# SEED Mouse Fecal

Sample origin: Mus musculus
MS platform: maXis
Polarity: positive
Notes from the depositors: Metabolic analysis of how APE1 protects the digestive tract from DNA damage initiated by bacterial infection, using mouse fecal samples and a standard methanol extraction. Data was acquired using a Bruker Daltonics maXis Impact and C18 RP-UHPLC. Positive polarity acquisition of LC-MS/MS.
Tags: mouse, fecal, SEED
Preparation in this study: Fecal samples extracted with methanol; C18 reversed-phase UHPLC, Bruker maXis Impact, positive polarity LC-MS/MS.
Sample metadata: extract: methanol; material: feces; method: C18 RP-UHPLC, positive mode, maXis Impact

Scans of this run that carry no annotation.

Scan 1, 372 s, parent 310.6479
123.044 | 26; 147.116 | 21; 184.006 | 31; 186.023 | 53; 202.016 | 29; 220.027 | 46; 230.012 | 86; 238.038 | 34; 248.023 | 100; 266.033 | 69

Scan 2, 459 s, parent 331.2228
109.064 | 7; 121.100 | 10; 123.041 | 9; 123.080 | 7; 139.075 | 5; 169.092 | 5; 183.060 | 13; 203.107 | 5; 255.112 | 5; 331.222 | 100

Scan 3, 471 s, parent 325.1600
95.084 | 3; 109.062 | 4; 123.042 | 3; 123.080 | 3; 133.101 | 2; 223.170 | 3; 225.184 | 10; 292.262 | 7; 323.146 | 2; 323.293 | 100

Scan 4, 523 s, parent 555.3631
95.085 | 15; 123.040 | 25; 137.057 | 15; 181.082 | 21; 193.083 | 11; 195.099 | 14; 197.080 | 100; 198.083 | 14; 237.111 | 15; 251.124 | 11

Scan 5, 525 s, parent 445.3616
123.040 | 9; 123.080 | 10; 181.081 | 9; 183.061 | 7; 197.076 | 7; 237.108 | 6; 255.122 | 11; 443.222 | 6; 443.346 | 7; 445.361 | 100

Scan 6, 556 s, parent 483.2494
123.041 | 100; 177.087 | 46; 181.083 | 80; 193.082 | 65; 209.076 | 68; 221.114 | 46; 237.108 | 92; 255.121 | 61; 295.149 | 51; 483.251 | 48

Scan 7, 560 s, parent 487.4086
123.041 | 13; 123.079 | 6; 137.057 | 8; 179.102 | 5; 197.078 | 8; 209.076 | 6; 255.118 | 5; 283.117 | 6; 485.392 | 21; 487.408 | 100

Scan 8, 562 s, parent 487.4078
123.041 | 18; 137.054 | 8; 181.082 | 8; 197.078 | 8; 209.077 | 13; 223.095 | 7; 297.130 | 8; 485.270 | 7; 485.392 | 15; 487.405 | 100

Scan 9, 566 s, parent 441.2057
121.061 | 34; 123.041 | 100; 123.080 | 29; 181.082 | 38; 193.081 | 30; 197.076 | 47; 223.091 | 24; 237.108 | 36; 255.116 | 34; 439.224 | 32

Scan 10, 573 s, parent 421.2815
123.040 | 10; 181.080 | 8; 251.080 | 100; 252.082 | 18; 308.147 | 7; 309.155 | 8; 321.157 | 13; 350.195 | 18; 419.305 | 7; 421.280 | 9

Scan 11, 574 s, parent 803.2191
115.075 | 4; 117.090 | 7; 123.041 | 4; 175.131 | 7; 447.289 | 3; 525.343 | 3; 795.535 | 4; 800.523 | 4; 800.856 | 4; 803.210 | 100

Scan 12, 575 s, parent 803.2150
115.074 | 3; 117.090 | 6; 175.132 | 5; 233.174 | 3; 409.264 | 3; 447.287 | 3; 496.320 | 3; 679.454 | 3; 795.538 | 3; 803.209 | 100

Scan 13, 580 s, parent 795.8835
117.090 | 67; 175.131 | 65; 409.264 | 92; 438.282 | 100; 447.289 | 59; 467.305 | 96; 467.806 | 67; 496.323 | 94; 525.345 | 83; 554.366 | 75

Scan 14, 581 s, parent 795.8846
117.090 | 82; 409.263 | 76; 438.282 | 89; 447.288 | 53; 467.304 | 100; 467.805 | 51; 496.324 | 84; 496.828 | 53; 525.345 | 85; 554.364 | 52

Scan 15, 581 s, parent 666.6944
123.041 | 21; 137.056 | 10; 181.082 | 11; 195.097 | 10; 197.077 | 13; 211.091 | 10; 237.108 | 10; 295.148 | 9; 664.436 | 11; 666.690 | 100

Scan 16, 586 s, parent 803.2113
117.090 | 3; 175.132 | 2; 409.262 | 3; 438.282 | 3; 467.305 | 4; 496.325 | 4; 525.344 | 3; 554.367 | 2; 795.534 | 3; 803.210 | 100

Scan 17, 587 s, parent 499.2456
123.041 | 100; 137.057 | 33; 179.067 | 38; 181.082 | 60; 193.083 | 34; 195.099 | 34; 223.093 | 31; 235.128 | 38; 237.108 | 37; 255.119 | 38

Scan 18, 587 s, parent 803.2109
117.090 | 2; 175.132 | 2; 409.263 | 3; 438.285 | 2; 447.288 | 2; 467.304 | 3; 496.325 | 3; 525.344 | 3; 795.536 | 2; 803.210 | 100

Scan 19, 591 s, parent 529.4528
123.041 | 10; 137.057 | 6; 181.082 | 5; 197.076 | 5; 209.077 | 4; 255.117 | 3; 267.119 | 3; 527.386 | 3; 527.437 | 12; 529.453 | 100

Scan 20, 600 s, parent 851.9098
115.074 | 2; 117.090 | 3; 137.056 | 2; 157.121 | 2; 175.131 | 2; 795.532 | 2; 802.877 | 3; 803.210 | 3; 803.542 | 3; 851.906 | 100

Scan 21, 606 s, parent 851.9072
117.090 | 3; 123.041 | 2; 137.056 | 2; 197.075 | 2; 233.172 | 2; 424.268 | 2; 438.282 | 2; 467.300 | 2; 803.208 | 3; 851.907 | 100

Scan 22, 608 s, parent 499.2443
123.040 | 100; 137.057 | 40; 181.082 | 67; 195.098 | 33; 197.075 | 40; 209.075 | 33; 223.091 | 31; 235.128 | 43; 237.108 | 38; 255.118 | 37

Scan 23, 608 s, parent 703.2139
123.042 | 11; 137.055 | 6; 181.082 | 10; 193.083 | 7; 195.098 | 8; 255.118 | 10; 329.154 | 10; 701.435 | 7; 701.566 | 10; 703.211 | 100

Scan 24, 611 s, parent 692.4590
117.090 | 4; 123.040 | 8; 137.055 | 7; 181.082 | 4; 193.081 | 4; 197.078 | 7; 255.117 | 7; 329.150 | 7; 387.193 | 5; 692.458 | 100

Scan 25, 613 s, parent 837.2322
117.090 | 4; 123.041 | 2; 157.121 | 2; 175.131 | 3; 402.254 | 2; 409.262 | 3; 438.282 | 2; 467.300 | 2; 489.313 | 2; 837.231 | 100

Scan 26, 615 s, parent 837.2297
175.132 | 2; 409.261 | 2; 460.297 | 2; 467.303 | 2; 489.316 | 2; 496.322 | 2; 525.341 | 2; 833.877 | 2; 834.551 | 2; 837.230 | 100

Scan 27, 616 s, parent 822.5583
117.091 | 2; 409.260 | 2; 438.280 | 2; 467.303 | 4; 496.323 | 3; 525.343 | 2; 554.364 | 2; 819.204 | 3; 820.534 | 2; 822.556 | 100

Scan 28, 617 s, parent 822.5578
117.090 | 3; 409.263 | 2; 438.285 | 2; 467.304 | 3; 496.326 | 3; 525.346 | 2; 554.365 | 2; 819.199 | 2; 820.531 | 2; 822.555 | 100

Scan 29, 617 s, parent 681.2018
123.041 | 15; 197.075 | 7; 209.078 | 6; 255.118 | 11; 677.447 | 17; 677.783 | 44; 678.117 | 41; 678.450 | 21; 678.790 | 10; 681.199 | 100

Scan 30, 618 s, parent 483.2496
121.061 | 38; 123.042 | 100; 181.081 | 64; 193.080 | 37; 195.097 | 43; 197.075 | 37; 235.129 | 49; 237.108 | 45; 255.118 | 36; 483.250 | 41
